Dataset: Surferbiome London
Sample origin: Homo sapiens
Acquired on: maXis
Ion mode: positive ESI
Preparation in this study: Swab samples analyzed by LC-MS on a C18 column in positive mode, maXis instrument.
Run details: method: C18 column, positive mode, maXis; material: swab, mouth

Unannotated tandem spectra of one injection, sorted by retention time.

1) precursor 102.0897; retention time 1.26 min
84.0789(35), 84.9570(41), 88.0226(54), 102.0912(100)

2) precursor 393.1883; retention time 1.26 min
89.9206(11), 97.0990(11), 125.0987(11), 137.0925(10), 163.0693(11), 181.0869(10), 183.0999(10), 191.1334(12), 193.0758(9), 209.0719(10), 213.0814(11), 220.0571(11), 223.0921(10), 233.0792(100), 234.0809(28), 262.0685(10), 270.1360(10), 275.0557(9), 279.9931(10), 303.1859(9), 339.1924(19), 387.1239(10)

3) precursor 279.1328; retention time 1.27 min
117.0677(40), 118.0814(79), 131.0777(45), 144.1114(97), 147.0398(40), 155.0863(40), 161.1306(42), 165.0553(45), 169.0918(40), 179.1049(42), 192.0938(41), 193.1007(51), 203.0767(46), 204.1545(56), 214.1451(100), 234.1348(50), 235.1091(42), 237.0638(92), 242.1624(41), 260.0451(41), 260.1765(46), 279.1325(42)

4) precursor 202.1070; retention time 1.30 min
95.0453(33), 97.0735(38), 99.0419(35), 107.0824(34), 109.0601(38), 111.0767(38), 117.0634(39), 118.0678(39), 121.0346(33), 121.0608(59), 137.1164(33), 149.0983(33), 165.0553(36), 165.0961(36), 171.0828(40), 177.9813(31), 180.1145(51), 183.0618(32), 183.1001(100), 188.0705(35), 195.9841(31), 202.1090(65)

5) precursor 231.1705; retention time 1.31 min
83.0902(43), 105.0302(40), 115.0717(39), 115.0866(48), 124.0824(40), 130.0537(43), 139.0733(43), 143.1061(44), 149.9636(45), 151.0733(44), 153.1031(41), 155.1115(52), 167.0713(45), 186.1536(49), 197.1186(100), 200.1441(62), 202.9804(56), 209.0776(48), 212.1326(59), 213.1115(50), 213.1413(57), 231.1677(87)

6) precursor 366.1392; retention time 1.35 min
82.0678(33), 87.0448(29), 101.0561(28), 128.0620(28), 137.0585(30), 150.0610(37), 153.0490(29), 160.9969(28), 167.0672(32), 175.1340(40), 181.0826(27), 183.0948(41), 188.0747(31), 205.0793(47), 206.0971(35), 209.0759(29), 223.0497(32), 233.0759(100), 247.0684(30), 296.1968(35), 347.1351(31), 366.1381(75)

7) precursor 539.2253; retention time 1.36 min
149.0596(9), 181.0470(9), 195.0641(7), 219.1057(9), 223.0947(16), 225.1111(37), 227.0803(7), 245.0758(7), 257.1458(8), 285.1792(7), 301.0437(10), 315.1185(8), 315.1600(9), 318.1171(9), 336.0548(7), 337.1050(100), 337.1526(13), 338.1091(25), 381.1164(10), 381.1552(8), 418.9515(8), 507.5099(8)

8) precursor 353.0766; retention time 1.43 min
114.0907(73), 147.0579(36), 148.0587(45), 169.0168(41), 177.0569(49), 178.0688(42), 181.0869(44), 183.0998(100), 189.0887(39), 193.0804(88), 195.0707(71), 209.0747(33), 218.0547(42), 221.1228(44), 228.1269(36), 229.0886(33), 257.0628(32), 262.1070(48), 285.1119(42), 338.1606(39), 351.1389(31), 351.2156(42)

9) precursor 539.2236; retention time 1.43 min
76.9214(12), 124.8364(9), 178.0237(9), 197.1379(9), 223.0900(9), 225.1096(21), 226.1765(11), 227.1222(9), 242.1067(10), 261.0621(12), 267.0573(9), 286.0962(10), 295.0688(10), 295.1200(9), 295.1508(9), 315.1246(10), 337.1034(100), 338.1064(36), 339.1142(15), 353.1047(11), 365.1285(9), 531.7139(9)

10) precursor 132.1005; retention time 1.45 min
86.0950(61), 87.0980(27), 87.1115(15), 89.0274(14), 105.0658(11), 107.0454(14), 113.0583(23), 113.9592(9), 115.0749(8), 119.0179(14), 127.0517(14), 127.9450(5), 128.0620(17), 132.1012(100)

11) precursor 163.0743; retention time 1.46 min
75.0242(14), 99.0774(23), 105.0316(85), 115.0739(10), 117.0527(18), 117.0699(23), 118.0441(23), 120.0830(12), 124.1401(19), 125.9897(22), 127.0748(18), 130.0266(21), 137.0227(17), 145.0652(11), 145.0891(8), 163.0742(100)

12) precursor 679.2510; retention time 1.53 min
213.0195(4), 239.1067(5), 243.0976(4), 246.9122(5), 316.1171(4), 316.1419(4), 333.3020(7), 335.1845(5), 336.0986(4), 337.1051(53), 338.1114(12), 342.0650(4), 361.1211(4), 365.1363(100), 366.0980(4), 366.1384(26), 367.1418(4), 368.1521(6), 520.0221(4), 521.8369(4), 531.1414(5), 662.2558(4)

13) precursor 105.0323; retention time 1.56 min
88.5553(22), 93.1978(27), 105.0316(100)

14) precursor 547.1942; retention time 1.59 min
142.1257(4), 168.0671(4), 185.0757(4), 185.1001(4), 226.1078(4), 231.0274(4), 233.0777(18), 234.0798(7), 235.0992(5), 249.1161(4), 299.1222(4), 303.9998(4), 307.1793(5), 308.2568(4), 311.1639(6), 336.8242(4), 337.1055(100), 338.1089(20), 374.0364(4), 431.0485(4), 526.0000(4), 526.9989(5)

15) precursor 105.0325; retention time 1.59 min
103.0442(16), 105.0327(100)

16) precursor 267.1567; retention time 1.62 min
87.9317(36), 90.0545(47), 99.0796(38), 100.0455(44), 166.0580(41), 169.1203(32), 172.9495(33), 173.0907(39), 182.1076(40), 189.1254(38), 193.1919(43), 204.9706(45), 207.0954(36), 209.0777(31), 225.1106(31), 231.1321(32), 235.0787(43), 249.2510(32), 250.1463(42), 251.1836(36), 257.0916(50), 267.1558(100)

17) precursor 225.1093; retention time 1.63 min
79.9619(19), 95.0589(19), 100.0435(17), 137.0971(17), 143.9968(18), 150.0989(17), 151.1208(17), 152.0742(22), 166.1253(21), 167.1329(17), 173.1273(18), 178.0821(19), 180.0665(18), 189.0997(18), 189.1270(18), 191.1427(23), 202.7935(18), 207.1048(42), 209.1557(34), 215.0173(16), 223.1167(19), 225.1089(100)

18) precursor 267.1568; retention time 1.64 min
95.0821(40), 105.0291(46), 117.9468(47), 125.0619(34), 132.1020(29), 134.0558(31), 137.1390(31), 148.9769(39), 151.0757(35), 151.0952(36), 167.1047(31), 185.0784(28), 209.0747(34), 209.1178(32), 211.1002(35), 221.9898(28), 231.1029(32), 238.8515(34), 240.1436(38), 250.1084(33), 251.2351(32), 267.1577(100)

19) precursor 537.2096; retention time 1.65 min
126.0855(6), 133.0886(6), 181.0450(10), 181.0736(9), 195.0641(8), 199.0600(8), 223.0887(7), 225.1130(7), 239.0513(7), 241.1488(9), 283.1552(8), 295.1099(6), 297.1246(11), 326.0941(7), 331.9931(6), 337.1053(100), 338.1064(20), 365.1367(8), 366.1397(6), 367.1826(8), 381.1241(10), 479.0281(7)

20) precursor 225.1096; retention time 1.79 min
93.0635(10), 121.1019(9), 125.0965(11), 127.0853(10), 127.1128(10), 139.0382(10), 155.0772(13), 162.0581(11), 162.0859(9), 164.9813(9), 165.0638(10), 184.1331(10), 189.1025(10), 189.1280(12), 191.1060(18), 194.9781(10), 207.0992(11), 207.1358(10), 209.0835(10), 209.1162(10), 220.9634(12), 225.1089(100)

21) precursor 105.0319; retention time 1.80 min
104.0738(30), 104.1045(33), 105.0328(100), 105.0699(34)

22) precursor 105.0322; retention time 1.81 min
104.0393(19), 105.0335(100), 105.0698(25)

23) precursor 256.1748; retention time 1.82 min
89.0583(18), 99.0815(22), 105.0310(19), 111.0432(21), 111.0796(21), 121.0689(22), 123.0395(19), 124.0735(20), 133.0826(26), 141.0895(25), 146.1781(24), 153.0219(18), 163.0757(49), 191.1169(18), 195.1057(21), 219.1510(18), 222.0816(22), 229.0616(19), 238.1398(18), 239.1264(24), 239.1501(100), 239.2080(24)

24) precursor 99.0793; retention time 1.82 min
81.0696(100), 97.0245(77)

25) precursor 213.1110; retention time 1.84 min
106.0405(49), 107.0372(44), 121.1024(56), 149.0613(61), 150.0618(100), 150.0950(60), 153.0903(53), 163.0731(61), 169.0874(51), 171.0984(56), 172.0983(45), 173.0672(49), 179.0650(53), 179.1055(50), 186.0777(44), 188.8292(53), 189.1079(53), 189.1271(70), 195.1222(79), 196.0649(44), 197.0775(71), 213.1131(77)

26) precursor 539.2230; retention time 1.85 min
180.0854(5), 185.0838(5), 193.1035(5), 223.0914(9), 225.1102(23), 227.1259(7), 261.0430(5), 264.1547(5), 283.1184(5), 288.1679(5), 295.1680(6), 336.9701(6), 337.1055(100), 338.1083(39), 339.1060(13), 365.1343(6), 437.7395(5), 457.2199(6), 477.2635(5), 510.5058(5), 536.1696(5), 537.2536(5)

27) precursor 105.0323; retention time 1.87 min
104.0434(17), 104.1022(24), 105.0006(25), 105.0311(100), 105.0679(24)

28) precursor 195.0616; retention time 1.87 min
99.0776(43), 107.0948(36), 117.0742(48), 118.0678(34), 128.9499(34), 135.0461(33), 136.0448(32), 137.0576(37), 150.0854(34), 159.1008(34), 159.1284(40), 167.1048(50), 169.1280(34), 177.0729(43), 177.1126(35), 179.0677(33), 184.0792(32), 185.0271(37), 185.0514(43), 187.0660(43), 192.1131(35), 195.0634(100)

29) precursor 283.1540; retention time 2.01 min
75.9083(18), 95.0821(17), 99.1151(14), 123.0373(18), 127.0763(16), 131.0690(16), 165.0859(14), 177.1152(16), 183.0979(20), 189.1243(15), 199.1778(15), 223.0963(28), 224.0768(17), 243.1161(17), 246.2316(17), 249.1553(22), 265.1423(21), 265.1542(16), 265.1678(23), 266.1416(15), 267.1544(20), 283.1559(100)

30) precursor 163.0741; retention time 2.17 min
97.0245(14), 105.0315(32), 106.0379(12), 107.0824(16), 110.0588(14), 113.0717(13), 115.0738(17), 115.1293(14), 116.0440(14), 122.9337(15), 127.0773(18), 129.0915(30), 131.0554(13), 133.1069(17), 136.0471(16), 143.9945(14), 145.0005(16), 145.0842(12), 147.0639(13), 147.0891(22), 157.0190(17), 163.0741(100)

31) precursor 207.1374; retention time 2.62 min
93.0683(23), 95.0843(18), 96.0850(15), 113.0557(31), 114.0950(15), 119.0850(15), 120.0797(16), 123.0782(32), 123.1145(14), 143.1028(16), 145.0891(14), 147.1127(26), 149.0954(31), 161.0985(14), 161.1307(24), 162.0960(16), 171.1019(31), 171.1330(18), 174.9815(15), 177.8779(17), 189.1094(33), 207.1369(100)

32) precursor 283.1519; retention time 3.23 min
99.0784(8), 112.0846(14), 121.0980(7), 122.0953(8), 123.0781(9), 126.0900(10), 141.0923(8), 145.1010(9), 183.1012(9), 211.0931(7), 247.1669(7), 249.1463(8), 255.2081(7), 261.0384(7), 264.1612(10), 265.1452(21), 265.1801(10), 266.1951(11), 267.1993(9), 272.1818(8), 281.1323(7), 283.1514(100)

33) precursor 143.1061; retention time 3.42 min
79.0509(7), 82.1183(13), 83.0831(31), 84.0826(12), 85.0643(12), 97.0977(31), 98.1047(9), 101.0902(7), 107.0825(6), 125.0951(100), 125.9317(3), 126.0990(12), 143.1052(67)

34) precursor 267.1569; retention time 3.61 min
89.1156(10), 101.0570(15), 109.1016(18), 143.0704(10), 149.0637(10), 153.0932(11), 167.1252(10), 170.0899(11), 174.1410(10), 183.0999(16), 187.1002(18), 193.0095(10), 207.1350(14), 214.1205(10), 219.1380(16), 231.1377(15), 231.1664(10), 238.0864(11), 249.1069(13), 249.1467(19), 259.1898(11), 267.1579(100)

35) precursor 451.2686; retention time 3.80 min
102.0658(10), 123.0792(14), 124.0799(13), 133.0865(19), 177.1098(14), 181.1137(12), 221.1423(15), 229.1288(12), 231.1241(13), 233.0805(12), 245.1376(16), 261.1378(11), 265.1668(11), 295.1436(14), 393.2256(11), 395.2148(12), 405.2160(12), 413.2192(15), 415.2427(20), 431.2212(11), 449.2476(45), 451.2650(100)

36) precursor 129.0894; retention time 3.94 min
83.0486(31), 83.0830(28), 87.0819(18), 101.0561(28), 111.1143(37), 112.0721(24), 112.1057(31), 129.0899(100)

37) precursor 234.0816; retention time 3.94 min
105.0169(10), 111.0772(11), 112.0742(14), 119.0808(12), 129.0560(12), 136.0587(14), 140.1161(13), 141.0896(13), 147.9597(15), 155.0499(15), 161.0550(11), 187.0796(10), 190.0878(11), 199.1218(12), 210.0964(13), 213.0950(11), 215.1602(12), 216.1030(11), 217.1539(13), 218.1182(11), 232.2164(13), 234.0804(100)

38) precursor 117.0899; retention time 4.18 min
89.0556(100)

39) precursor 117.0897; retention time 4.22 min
99.0420(24), 117.0898(100)

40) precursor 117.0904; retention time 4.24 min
80.9425(100), 82.0102(98), 102.0918(14)

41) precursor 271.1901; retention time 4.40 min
105.0309(100), 109.1120(57), 111.0810(61), 118.0873(52), 121.0631(53), 138.0999(59), 139.0781(56), 150.1415(59), 151.1442(57), 154.0960(63), 157.0988(53), 159.0958(58), 161.1345(67), 167.1037(93), 168.0724(57), 183.0209(52), 193.0759(55), 228.0340(52), 235.1386(66), 245.0728(71), 250.1055(69), 271.1871(91)

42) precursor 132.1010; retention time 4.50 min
86.0948(65), 87.0930(7), 87.9839(2), 91.0514(3), 99.0024(10), 100.9183(6), 105.1127(3), 114.0950(9), 132.1009(100)

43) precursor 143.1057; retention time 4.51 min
84.0863(10), 84.9562(12), 95.0830(12), 97.1010(9), 102.9675(10), 115.0824(12), 115.0995(15), 125.0950(18), 126.0946(9), 143.1063(100)

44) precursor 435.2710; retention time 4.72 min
99.0420(10), 125.0949(7), 147.0858(12), 157.0839(9), 166.0939(6), 183.1178(7), 189.1110(10), 227.1283(18), 228.1290(7), 230.1413(7), 233.1202(6), 245.1400(14), 245.2076(6), 246.1459(6), 290.0880(6), 335.1815(8), 400.2629(7), 401.2483(10), 403.2687(7), 415.2341(9), 433.2554(16), 435.2723(100)

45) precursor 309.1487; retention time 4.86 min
95.0834(9), 107.0491(17), 133.0648(11), 137.0575(18), 147.0424(11), 157.0622(10), 157.1007(12), 161.0604(14), 162.0661(11), 175.0735(10), 179.0822(13), 185.0955(11), 235.0731(22), 249.1210(12), 255.1037(9), 267.0968(11), 269.1307(14), 271.1728(9), 277.1227(16), 291.1977(9), 293.2117(13), 309.1508(100)

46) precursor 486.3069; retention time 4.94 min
179.1046(31), 189.1133(32), 211.1320(26), 213.1065(23), 224.1363(28), 224.1626(44), 245.1400(31), 251.1286(28), 251.1644(25), 295.1873(22), 316.2158(51), 317.2101(29), 321.1984(22), 424.6588(23), 449.3271(32), 451.2628(24), 455.2685(24), 469.2346(23), 483.1905(23), 484.1687(22), 484.2963(30), 486.3073(100)

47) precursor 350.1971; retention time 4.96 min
172.0773(42), 173.0986(23), 174.0883(35), 189.1244(36), 196.1290(27), 198.0905(37), 218.0782(43), 235.2067(23), 258.1924(34), 260.2119(24), 268.1598(26), 271.1171(26), 286.1738(37), 287.1531(31), 296.1617(34), 297.2515(28), 313.2010(31), 314.1771(31), 332.1927(30), 333.1876(30), 348.2138(33), 350.1966(100)

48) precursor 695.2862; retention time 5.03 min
95.0511(10), 205.0472(10), 227.1271(13), 249.1441(11), 251.1342(10), 253.1577(29), 254.1593(17), 316.2194(10), 339.1795(11), 381.1982(10), 395.1822(18), 451.2229(11), 455.2052(20), 515.2373(18), 575.2441(16), 635.2670(35), 636.2778(23), 679.3849(11), 692.4028(11), 693.3721(14), 693.4368(16), 695.2920(100)

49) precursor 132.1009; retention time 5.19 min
86.0573(20), 86.0955(23), 95.0842(8), 113.9607(10), 128.1633(10), 132.1007(100)

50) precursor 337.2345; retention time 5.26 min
102.0617(17), 109.0642(13), 117.0676(16), 119.0834(21), 122.0953(26), 147.1179(14), 163.0718(14), 176.1086(13), 181.0494(13), 191.1455(14), 207.1505(15), 256.1807(14), 257.1520(15), 263.1456(17), 286.1601(14), 297.1644(15), 297.1999(13), 302.2104(14), 317.1881(16), 321.2446(19), 335.2196(81), 337.2337(100)

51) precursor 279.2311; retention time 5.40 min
109.0989(46), 112.0384(51), 117.0698(76), 119.0136(53), 119.0830(47), 120.0917(56), 127.1099(93), 127.1301(49), 136.1167(57), 137.1251(49), 139.1108(53), 161.1316(51), 169.0995(50), 178.0742(70), 179.0836(54), 189.1188(54), 207.2049(43), 211.0830(44), 218.1133(49), 233.1355(100), 237.1725(53), 279.2332(84)

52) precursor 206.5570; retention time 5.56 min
93.0692(25), 105.0322(100), 111.0788(34), 120.0524(26), 125.1342(33), 133.0977(31), 136.0842(48), 150.1243(35), 160.9893(25), 161.0196(27), 161.1306(39), 163.0362(37), 173.1273(38), 178.9996(28), 179.1128(44), 185.0973(35), 190.1700(43), 194.9641(45), 195.0477(47), 195.8839(35), 196.1196(45), 197.0118(30)

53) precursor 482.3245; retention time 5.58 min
124.9942(5), 151.1108(4), 161.1306(4), 177.1549(4), 177.1919(4), 184.0723(100), 185.0772(11), 193.1605(5), 201.0891(7), 207.1105(5), 271.1694(4), 275.1296(5), 299.2574(11), 337.1004(7), 338.1059(5), 373.2525(4), 388.2769(5), 422.1842(6), 464.3225(5), 480.2964(4), 480.3347(4), 482.3222(29)

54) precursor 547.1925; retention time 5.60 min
86.0904(3), 97.0641(3), 106.0482(3), 125.0934(6), 213.1058(3), 217.1458(3), 227.1582(4), 233.0768(21), 245.1374(4), 267.1581(4), 305.6796(3), 337.1053(100), 337.2348(4), 338.1077(24), 351.7092(3), 415.2248(3), 429.3087(4), 430.3142(3), 513.3359(3), 539.3088(3), 544.3741(4), 545.3435(4)

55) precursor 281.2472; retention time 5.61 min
83.0850(50), 97.1016(58), 99.0459(55), 109.0974(52), 123.1132(57), 133.1092(60), 147.1724(50), 150.0228(61), 161.1281(55), 173.1352(67), 197.0152(52), 215.0202(53), 217.1944(57), 221.1909(53), 225.1822(84), 245.2200(53), 246.2286(57), 263.0832(61), 263.2381(56), 265.1436(51), 274.0609(60), 281.2497(100)

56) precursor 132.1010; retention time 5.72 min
75.0535(11), 78.0449(10), 78.1046(5), 86.0038(2), 86.0942(58), 86.9558(3), 105.0659(16), 111.1124(9), 113.0591(11), 121.0172(9), 132.1007(100)

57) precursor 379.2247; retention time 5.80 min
89.0669(3), 121.0631(4), 149.0578(4), 175.0151(100), 176.0177(7), 177.0188(5), 193.0254(28), 194.0273(4), 245.1352(6), 249.0899(25), 250.1227(4), 263.0842(6), 279.1126(4), 305.1489(18), 306.1533(5), 323.1594(21), 324.1616(11), 362.2404(3), 363.2546(4), 371.2164(3), 373.2337(4), 379.2234(69)

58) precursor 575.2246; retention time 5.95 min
87.0448(6), 113.0972(5), 125.0965(5), 133.0836(11), 155.0995(5), 177.1129(7), 178.1194(5), 227.1277(8), 227.1684(7), 233.0742(7), 261.1107(49), 261.1408(6), 262.1093(13), 313.2755(11), 337.1053(100), 338.1083(15), 365.1332(21), 366.1444(5), 555.3565(5), 573.3088(6), 573.3333(5), 573.3751(11)

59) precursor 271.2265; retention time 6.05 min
81.0678(8), 97.0987(8), 109.0991(16), 111.1124(8), 113.0938(20), 119.0852(8), 123.1139(17), 125.0587(8), 135.1154(13), 151.1051(9), 153.1312(13), 165.1254(9), 179.1848(8), 217.1973(13), 218.2122(8), 225.2292(16), 230.7828(10), 235.2082(18), 237.2170(10), 254.1867(8), 268.9384(9), 271.2287(100)

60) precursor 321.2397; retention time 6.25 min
97.1010(8), 123.0770(7), 138.1255(7), 147.1145(7), 159.1208(6), 161.1306(8), 164.1499(7), 168.0671(7), 175.1463(8), 181.1619(8), 221.2205(8), 235.1121(8), 252.7625(6), 281.2424(11), 287.1720(6), 296.6794(9), 302.2059(12), 303.2119(10), 305.1759(7), 319.1878(8), 319.2251(7), 321.2415(100)

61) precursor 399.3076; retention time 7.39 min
81.0678(10), 95.0919(9), 107.0845(9), 123.1145(9), 125.0587(9), 125.1031(9), 135.0774(8), 146.1061(9), 151.0929(8), 195.1086(8), 195.1419(11), 198.1245(8), 202.0893(10), 203.0937(11), 205.1243(8), 232.2134(8), 265.2155(9), 273.1469(8), 347.0056(10), 359.2800(8), 397.3930(9), 399.3096(100)

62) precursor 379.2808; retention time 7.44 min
133.0838(22), 141.0660(19), 147.1001(21), 151.0915(18), 176.1088(18), 183.2091(17), 195.1261(28), 207.1736(16), 209.0777(17), 218.1770(18), 223.1198(21), 223.1624(20), 237.1650(20), 239.2389(20), 272.2705(17), 301.3543(16), 309.2303(18), 319.1214(16), 333.7777(18), 361.2923(21), 372.0133(17), 379.2859(100)

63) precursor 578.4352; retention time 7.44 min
85.0991(16), 108.0825(16), 117.0883(21), 133.0795(15), 157.1085(15), 175.1313(27), 186.1232(17), 206.1391(16), 208.8593(18), 233.1765(19), 244.1645(23), 261.1097(15), 282.1928(15), 337.1038(39), 338.1090(19), 365.1350(14), 366.1343(45), 417.3258(18), 483.3579(20), 575.3639(15), 575.4152(100), 576.4153(42)
